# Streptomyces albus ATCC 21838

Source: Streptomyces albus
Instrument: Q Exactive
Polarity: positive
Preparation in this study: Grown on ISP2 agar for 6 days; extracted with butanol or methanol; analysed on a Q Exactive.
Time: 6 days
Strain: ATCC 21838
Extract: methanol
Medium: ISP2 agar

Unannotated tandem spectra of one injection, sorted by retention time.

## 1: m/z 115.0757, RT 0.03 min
97.0652/100.0 | 97.1016/9.6 | 115.0757/52.9

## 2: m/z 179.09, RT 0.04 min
95.0608/18.2 | 120.0559/4.4 | 137.0822/100.0 | 179.0925/13.1

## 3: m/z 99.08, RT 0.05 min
81.0704/100.0 | 99.0808/32.1

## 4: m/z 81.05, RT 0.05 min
81.0176/17.3 | 81.0453/59.7 | 81.0704/100.0

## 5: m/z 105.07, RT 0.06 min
95.0496/12.5 | 103.0547/18.8 | 105.0703/100.0

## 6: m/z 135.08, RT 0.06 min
91.0549/7.8 | 93.0704/22.9 | 95.0497/19.1 | 105.0704/8.2 | 107.0495/49.3 | 107.0859/100.0 | 117.0703/7.1 | 119.0856/8.5 | 135.0805/52.6

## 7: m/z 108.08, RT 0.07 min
80.0581/18.7 | 81.0704/100.0 | 93.0703/5.5 | 108.0813/10.4

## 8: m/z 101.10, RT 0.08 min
83.0497/100.0 | 83.0861/4.1

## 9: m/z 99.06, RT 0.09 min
81.0705/100.0

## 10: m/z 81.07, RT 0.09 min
81.0176/16.8 | 81.0453/44.7 | 81.0704/100.0

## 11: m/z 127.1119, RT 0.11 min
81.0705/14.0 | 85.0652/6.5 | 109.0651/7.1 | 109.1015/100.0 | 127.1118/10.1

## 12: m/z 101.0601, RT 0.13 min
83.0497/100.0 | 101.0602/41.1
